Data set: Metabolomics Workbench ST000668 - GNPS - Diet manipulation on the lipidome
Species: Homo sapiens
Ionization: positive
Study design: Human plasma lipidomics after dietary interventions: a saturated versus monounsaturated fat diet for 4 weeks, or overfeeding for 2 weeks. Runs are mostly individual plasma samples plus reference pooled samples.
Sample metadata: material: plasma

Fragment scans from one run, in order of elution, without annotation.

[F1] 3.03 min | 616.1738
> 531.271 [100]
> 589.326 [62]
> 553.256 [32]
> 576.329 [29]
> 616.176 [20]
> 397.198 [11]
> 263.126 [7]
> 569.225 [5]
> 411.178 [5]

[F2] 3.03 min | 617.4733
> 531.273 [100]
> 589.327 [64]
> 617.474 [63]
> 576.329 [38]
> 553.253 [37]
> 397.198 [11]
> 263.128 [9]
> 337.234 [8]
> 557.154 [7]
> 411.183 [6]
> 569.230 [6]
> 299.258 [4]
> 538.382 [4]

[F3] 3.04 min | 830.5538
> 619.487 [100]
> 830.551 [35]
> 339.250 [11]
> 184.073 [6]
> 617.478 [6]
> 531.276 [6]
> 589.329 [4]

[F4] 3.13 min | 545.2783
> 367.280 [100]
> 435.168 [17]
> 545.276 [8]
> 229.002 [7]

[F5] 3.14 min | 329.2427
> 329.243 [100]
> 199.013 [24]
> 163.151 [22]
> 283.261 [14]
> 59.065 [9]
> 167.140 [7]
> 171.026 [4]

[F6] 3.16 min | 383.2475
> 327.289 [100]
> 341.235 [57]
> 345.299 [55]
> 359.246 [33]
> 381.296 [20]
> 253.252 [10]
> 323.224 [7]
> 331.324 [6]
> 329.238 [5]
> 362.322 [5]

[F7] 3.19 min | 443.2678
> 351.307 [100]
> 369.287 [62]
> 327.288 [36]
> 341.237 [25]
> 359.249 [12]
> 443.266 [9]
> 383.245 [7]
> 323.220 [7]
> 411.361 [6]
> 327.076 [6]
> 327.224 [5]

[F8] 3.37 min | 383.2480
> 327.290 [100]
> 345.299 [51]
> 253.250 [22]
> 341.233 [14]
> 362.328 [9]
> 359.245 [5]
> 271.260 [5]
> 327.073 [4]

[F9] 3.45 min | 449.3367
> 284.295 [100]
> 59.062 [94]
> 425.323 [85]
> 284.237 [46]
> 449.337 [12]
> 334.308 [6]
> 317.281 [5]
> 157.090 [4]

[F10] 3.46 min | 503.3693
> 503.369 [100]
> 425.322 [79]
> 284.293 [65]
> 284.236 [40]
> 478.385 [23]
> 463.379 [17]
> 449.332 [15]
> 445.368 [10]
> 341.237 [10]
> 478.451 [9]
> 417.362 [8]
> 463.298 [8]
> 334.315 [7]
> 177.091 [7]

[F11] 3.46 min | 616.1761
> 552.399 [100]
> 503.366 [56]
> 425.320 [43]
> 284.294 [34]
> 616.173 [34]
> 184.072 [33]
> 284.237 [13]
> 449.336 [13]
> 478.389 [8]
> 534.386 [5]
> 369.344 [5]
> 317.279 [4]
> 485.352 [4]
> 443.293 [4]

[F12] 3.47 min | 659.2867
> 552.400 [100]
> 616.173 [68]
> 503.368 [55]
> 659.285 [51]
> 425.324 [37]
> 284.295 [23]
> 184.075 [13]
> 622.537 [13]
> 622.506 [12]
> 279.233 [12]
> 557.162 [12]
> 478.389 [11]
> 445.367 [11]
> 534.384 [11]

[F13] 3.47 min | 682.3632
> 682.371 [100]
> 659.302 [97]
> 552.401 [63]
> 616.174 [43]
> 637.331 [36]
> 503.371 [33]
> 425.321 [25]
> 622.515 [22]
> 284.294 [15]
> 557.164 [10]
> 676.224 [8]
> 581.271 [8]
> 184.075 [7]
> 622.437 [7]

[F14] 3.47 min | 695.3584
> 682.362 [100]
> 695.354 [52]
> 552.401 [42]
> 637.330 [39]
> 659.284 [35]
> 616.174 [26]
> 622.514 [24]
> 659.327 [22]
> 59.062 [22]
> 503.370 [20]
> 425.323 [16]
> 682.461 [9]
> 676.229 [8]
> 284.293 [7]

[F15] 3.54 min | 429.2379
> 279.092 [100]
> 149.022 [68]
> 219.056 [58]
> 429.238 [54]
> 195.017 [31]
> 237.063 [24]
> 313.162 [18]
> 219.087 [17]
> 205.088 [17]
> 177.043 [17]
> 237.102 [13]
> 279.142 [11]
> 195.052 [11]
> 177.007 [7]

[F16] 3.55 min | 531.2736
> 119.085 [100]
> 531.273 [60]
> 133.064 [27]
> 279.094 [26]
> 219.056 [20]
> 429.241 [15]
> 492.411 [15]
> 279.152 [12]
> 149.025 [9]
> 307.111 [9]
> 419.232 [8]
> 237.064 [8]
> 475.293 [8]
> 397.195 [8]

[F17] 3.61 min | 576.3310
> 531.271 [100]
> 576.330 [66]
> 119.085 [50]
> 133.064 [18]
> 393.291 [18]
> 149.022 [18]
> 397.202 [18]
> 559.468 [17]
> 150.026 [16]
> 151.028 [9]
> 279.229 [7]
> 209.079 [6]
> 411.179 [6]
> 263.128 [6]

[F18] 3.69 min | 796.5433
> 796.544 [100]
> 423.343 [66]
> 778.535 [62]
> 184.073 [37]
> 391.283 [20]
> 149.023 [9]
> 279.160 [5]
> 209.080 [5]
> 167.033 [3]

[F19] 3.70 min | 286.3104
> 286.307 [100]
> 58.068 [57]
> 62.060 [16]
> 59.062 [15]
> 268.316 [8]
> 57.073 [4]
> 133.098 [3]

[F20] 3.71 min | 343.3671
> 298.309 [100]
> 286.308 [77]
> 343.371 [18]
> 286.325 [13]
> 268.302 [6]
> 269.210 [4]

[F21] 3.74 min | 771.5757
> 381.296 [100]
> 413.264 [70]
> 739.602 [12]
> 771.570 [10]

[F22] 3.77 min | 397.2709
> 381.297 [100]
> 298.310 [12]
> 149.023 [10]
> 150.027 [10]
> 393.295 [6]
> 151.028 [5]

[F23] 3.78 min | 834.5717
> 413.265 [100]
> 381.296 [31]
> 803.542 [28]
> 817.550 [19]
> 834.574 [16]

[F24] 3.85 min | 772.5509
> 754.536 [100]
> 772.546 [70]
> 184.073 [62]
> 646.442 [53]
> 478.388 [22]
> 256.299 [21]
> 414.269 [17]
> 413.265 [16]

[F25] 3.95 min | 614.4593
> 381.296 [100]
> 614.461 [67]
> 358.307 [52]
> 177.090 [46]
> 381.384 [13]
> 341.092 [6]
> 133.064 [4]

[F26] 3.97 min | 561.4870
> 149.022 [100]
> 150.027 [89]
> 561.483 [59]
> 393.292 [51]
> 151.028 [51]
> 192.072 [18]
> 168.037 [17]
> 169.039 [15]
> 281.162 [14]
> 191.071 [10]
> 209.079 [9]
> 167.031 [9]
> 210.084 [8]
> 393.173 [7]

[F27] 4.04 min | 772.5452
> 754.537 [100]
> 772.548 [85]
> 184.073 [41]
> 581.451 [27]
> 564.436 [23]
> 436.342 [4]

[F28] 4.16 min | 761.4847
> 756.548 [100]
> 219.173 [51]
> 761.480 [44]
> 184.072 [17]
> 326.339 [12]
> 743.536 [4]

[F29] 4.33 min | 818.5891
> 818.586 [100]
> 800.577 [21]
> 184.072 [14]
> 590.451 [8]
> 759.453 [5]
> 635.461 [3]

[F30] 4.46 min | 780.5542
> 756.552 [100]
> 780.559 [58]
> 184.073 [36]
> 774.561 [11]
> 597.504 [5]
> 721.496 [5]

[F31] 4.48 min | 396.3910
> 360.324 [100]
> 338.342 [84]
> 59.062 [83]
> 383.329 [32]
> 383.401 [16]
> 350.340 [15]
> 312.326 [14]
> 321.314 [10]
> 303.300 [8]
> 324.324 [6]
> 396.394 [6]

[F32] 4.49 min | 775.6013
> 757.554 [100]
> 184.073 [20]
> 756.552 [9]

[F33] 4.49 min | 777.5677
> 757.556 [100]
> 184.073 [37]
> 775.564 [31]
> 759.561 [11]
> 777.568 [8]
> 185.077 [6]

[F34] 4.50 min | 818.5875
> 796.545 [100]
> 818.586 [59]
> 737.470 [26]
> 613.478 [22]
> 757.553 [18]
> 778.535 [14]
> 184.072 [13]
> 800.573 [6]
> 775.564 [5]
> 759.560 [5]

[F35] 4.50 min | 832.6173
> 818.588 [100]
> 796.543 [85]
> 184.072 [22]
> 737.468 [19]
> 613.479 [15]
> 757.555 [14]
> 778.532 [12]
> 800.572 [11]
> 774.563 [6]
> 756.552 [6]
> 775.569 [5]

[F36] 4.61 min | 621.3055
> 621.308 [100]
> 417.158 [58]
> 509.183 [21]
> 473.220 [16]
> 565.245 [15]
> 453.121 [6]
> 335.176 [6]
> 223.051 [6]
> 361.095 [5]
> 279.113 [5]
> 271.205 [4]
> 165.030 [3]
> 433.151 [2]

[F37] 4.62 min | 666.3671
> 666.366 [100]
> 621.309 [72]
> 643.290 [40]
> 509.183 [7]
> 565.245 [6]

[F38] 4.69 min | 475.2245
> 338.341 [100]
> 360.322 [33]
> 321.317 [14]
> 303.304 [8]
> 419.164 [4]

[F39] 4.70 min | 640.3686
> 623.314 [100]
> 567.253 [12]
> 511.191 [12]
> 510.187 [7]

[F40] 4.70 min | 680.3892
> 623.315 [100]
> 338.340 [86]
> 59.063 [30]
> 675.675 [26]
> 511.189 [21]
> 567.253 [16]
> 510.185 [13]
> 621.306 [13]
> 321.315 [11]
> 640.340 [9]
> 675.532 [6]
> 454.126 [6]
> 303.303 [5]
> 455.130 [5]

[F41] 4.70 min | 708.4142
> 708.413 [100]
> 680.367 [30]
> 88.114 [20]
> 623.312 [10]
> 338.341 [5]
> 675.674 [2]
> 621.307 [2]
> 511.188 [2]
> 567.252 [2]

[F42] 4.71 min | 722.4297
> 722.428 [100]
> 708.413 [63]
> 621.308 [34]
> 102.129 [20]
> 680.366 [11]
> 720.411 [8]
> 623.314 [3]
> 509.184 [3]

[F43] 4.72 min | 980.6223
> 643.291 [100]
> 722.426 [50]
> 980.624 [36]
> 621.308 [18]
> 708.412 [14]

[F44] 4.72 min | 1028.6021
> 643.290 [100]
> 621.309 [99]
> 638.334 [38]
> 980.621 [35]
> 722.427 [18]
> 1028.608 [10]
> 565.246 [6]
> 708.410 [6]

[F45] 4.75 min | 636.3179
> 509.182 [100]
> 453.119 [20]
> 223.051 [19]
> 569.241 [12]
> 397.056 [5]
> 279.112 [4]

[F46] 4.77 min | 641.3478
> 624.317 [100]
> 641.343 [14]
> 512.192 [11]
> 568.254 [10]
> 511.189 [7]
> 623.313 [5]

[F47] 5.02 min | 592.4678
> 592.470 [100]
> 413.265 [42]
> 445.366 [31]
> 391.283 [20]
> 478.388 [19]
> 436.340 [18]
> 184.071 [6]
> 307.302 [4]
> 279.154 [4]
> 104.106 [3]
> 149.024 [3]
> 124.999 [3]
> 417.371 [2]
> 403.358 [2]

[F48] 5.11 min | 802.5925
> 780.552 [100]
> 798.561 [91]
> 784.581 [87]
> 802.593 [55]
> 184.073 [55]
> 782.566 [6]
> 764.556 [5]
> 766.573 [5]

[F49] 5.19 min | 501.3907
> 458.416 [100]
> 325.308 [16]
> 174.149 [13]
> 501.390 [11]
> 478.392 [9]
> 417.164 [6]
> 156.138 [6]
> 445.365 [6]
> 415.353 [4]

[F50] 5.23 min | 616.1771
> 149.022 [100]
> 413.265 [80]
> 391.281 [52]
> 436.341 [35]
> 616.173 [26]
> 167.032 [17]
> 383.329 [12]
> 279.160 [11]
> 191.073 [10]
> 209.081 [9]
> 557.163 [9]
> 353.357 [4]

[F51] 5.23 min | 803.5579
> 785.584 [100]
> 184.073 [15]

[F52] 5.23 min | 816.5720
> 785.584 [100]
> 803.594 [36]
> 184.073 [26]
> 816.571 [10]

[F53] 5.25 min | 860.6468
> 784.581 [100]
> 832.576 [96]
> 785.582 [85]
> 802.591 [81]
> 834.587 [80]
> 816.578 [48]
> 817.553 [40]
> 184.072 [31]
> 803.591 [27]
> 773.506 [19]
> 842.593 [14]
> 564.338 [14]
> 518.490 [10]
> 632.331 [10]

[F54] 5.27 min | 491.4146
> 455.343 [100]
> 151.075 [92]
> 59.063 [45]
> 415.362 [42]
> 177.092 [35]
> 205.118 [33]
> 415.273 [31]
> 191.102 [23]
> 415.347 [18]
> 455.311 [8]
> 189.124 [6]
> 59.073 [6]
> 161.095 [6]
> 152.148 [6]

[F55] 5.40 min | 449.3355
> 340.357 [100]
> 413.266 [57]
> 59.063 [46]
> 449.330 [11]
> 301.141 [4]

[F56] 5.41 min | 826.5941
> 808.581 [100]
> 826.590 [74]
> 184.073 [19]
> 817.544 [7]
> 564.339 [4]

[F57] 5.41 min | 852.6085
> 808.581 [100]
> 852.605 [70]
> 834.596 [63]
> 826.590 [53]
> 184.073 [33]

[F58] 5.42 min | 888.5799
> 834.596 [100]
> 852.605 [82]
> 860.601 [67]
> 888.575 [43]
> 808.579 [43]
> 842.596 [32]
> 518.492 [27]
> 784.581 [27]
> 826.589 [23]
> 802.589 [18]
> 184.073 [10]
> 852.522 [6]
> 800.481 [6]
> 262.253 [5]

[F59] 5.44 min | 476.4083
> 431.351 [100]
> 453.332 [32]
> 167.069 [10]
> 187.036 [10]
> 476.408 [4]

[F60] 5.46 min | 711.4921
> 701.558 [100]
> 184.073 [77]
> 711.491 [29]

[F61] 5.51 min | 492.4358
> 429.371 [100]
> 492.438 [91]
> 447.345 [28]
> 475.295 [12]
> 165.090 [9]
> 363.172 [8]
> 419.234 [6]
> 102.128 [5]
> 307.108 [4]
> 149.022 [4]

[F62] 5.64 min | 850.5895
> 850.590 [100]
> 701.557 [52]
> 832.582 [25]
> 184.074 [20]
> 791.513 [11]
> 667.521 [6]

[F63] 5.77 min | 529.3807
> 469.363 [100]
> 489.392 [56]
> 429.372 [43]
> 529.384 [23]
> 177.090 [5]

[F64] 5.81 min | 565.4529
> 565.453 [100]
> 489.392 [64]
> 59.063 [32]
> 429.372 [17]
> 505.437 [4]
> 177.090 [4]
> 478.404 [4]
> 196.098 [3]

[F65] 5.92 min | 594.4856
> 594.482 [100]
> 445.366 [79]
> 139.074 [14]
> 307.297 [11]
> 289.290 [7]
> 417.369 [6]
> 427.356 [6]
> 165.052 [5]
> 163.147 [5]
> 193.082 [5]
> 165.089 [4]
> 151.073 [4]
> 184.071 [4]
> 149.131 [4]

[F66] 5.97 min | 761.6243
> 725.554 [100]
> 703.572 [75]
> 666.480 [38]
> 542.488 [27]
> 184.072 [24]
> 761.620 [10]
> 706.581 [4]

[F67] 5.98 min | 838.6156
> 806.567 [100]
> 780.551 [92]
> 184.073 [49]
> 838.619 [42]
> 820.617 [21]

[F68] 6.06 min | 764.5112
> 756.552 [100]
> 184.073 [44]
> 623.501 [18]

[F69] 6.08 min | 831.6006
> 184.072 [100]
> 792.551 [90]
> 756.551 [26]
> 764.521 [23]
> 813.617 [17]
> 623.502 [16]
> 370.354 [13]
> 185.076 [10]
> 774.537 [7]
> 369.350 [7]
> 804.543 [7]
> 603.533 [6]
> 371.355 [5]
> 802.529 [5]

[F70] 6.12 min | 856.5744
> 782.565 [100]
> 184.073 [87]
> 856.582 [62]
> 838.624 [6]

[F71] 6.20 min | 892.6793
> 892.674 [100]
> 874.665 [91]
> 681.469 [84]
> 698.494 [37]
> 184.072 [21]
> 800.512 [4]
> 219.173 [4]

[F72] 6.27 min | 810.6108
> 764.541 [100]
> 623.500 [57]
> 184.073 [55]
> 579.533 [43]
> 717.586 [20]
> 185.076 [11]
> 186.077 [7]

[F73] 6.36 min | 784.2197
> 184.072 [100]
> 185.076 [21]
> 186.077 [6]
> 782.564 [5]

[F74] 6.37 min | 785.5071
> 184.073 [100]
> 185.076 [28]
> 186.077 [16]
> 783.570 [8]

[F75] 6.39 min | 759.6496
> 184.072 [100]
> 185.074 [36]
> 757.140 [24]
> 125.000 [9]
> 184.959 [8]
> 497.340 [5]
> 184.862 [5]
> 86.097 [4]

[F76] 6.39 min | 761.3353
> 184.073 [100]
> 185.076 [32]
> 186.077 [17]
> 759.568 [13]

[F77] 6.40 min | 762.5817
> 762.578 [100]
> 184.072 [22]
> 185.075 [9]
> 186.077 [8]
> 760.570 [5]
> 187.079 [2]

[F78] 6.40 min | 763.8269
> 761.573 [100]
> 184.072 [58]
> 186.076 [33]
> 185.075 [29]
> 187.079 [8]
> 760.571 [7]
> 579.526 [7]

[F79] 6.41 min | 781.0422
> 762.577 [100]
> 763.579 [47]
> 761.574 [22]
> 184.072 [20]
> 721.471 [7]
> 597.483 [7]
> 722.476 [6]
> 758.563 [5]
> 598.486 [5]
> 760.570 [5]
> 186.077 [4]
> 185.076 [4]

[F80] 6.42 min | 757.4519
> 184.073 [100]

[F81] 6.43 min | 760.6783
> 184.073 [100]
> 185.075 [44]
> 186.077 [24]
> 758.139 [11]
> 758.567 [7]
> 125.000 [4]

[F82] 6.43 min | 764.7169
> 760.572 [100]
> 184.073 [73]
> 185.076 [25]
> 579.531 [13]
> 186.077 [11]
> 623.500 [10]

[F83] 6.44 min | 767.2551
> 758.566 [100]
> 759.570 [25]
> 184.073 [21]
> 760.573 [9]
> 764.541 [6]

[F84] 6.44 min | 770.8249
> 758.566 [100]
> 759.570 [31]
> 184.073 [25]
> 760.571 [5]
> 581.539 [5]

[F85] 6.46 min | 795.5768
> 782.565 [100]
> 184.073 [58]
> 579.532 [41]
> 795.576 [11]
> 778.556 [6]

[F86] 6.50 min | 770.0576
> 743.598 [100]
> 758.565 [71]
> 759.569 [64]
> 184.072 [51]
> 602.517 [13]
> 721.472 [11]
> 597.483 [10]
> 722.477 [8]
> 580.533 [8]
> 760.571 [6]
> 598.484 [6]

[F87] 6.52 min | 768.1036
> 758.565 [100]
> 759.569 [87]
> 766.539 [77]
> 625.516 [72]
> 760.571 [49]
> 184.072 [41]
> 579.531 [13]
> 627.520 [10]
> 626.520 [8]
> 339.288 [6]

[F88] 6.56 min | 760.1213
> 184.072 [100]
> 185.076 [34]
> 186.077 [8]
> 125.000 [4]

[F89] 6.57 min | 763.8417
> 760.569 [100]
> 184.072 [65]
> 759.565 [38]
> 185.075 [19]
> 186.076 [9]

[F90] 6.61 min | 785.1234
> 184.072 [100]
> 185.075 [19]
> 783.069 [8]
> 124.999 [7]

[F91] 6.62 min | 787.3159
> 184.073 [100]
> 185.076 [28]
> 785.583 [27]
> 186.077 [15]
> 784.578 [6]
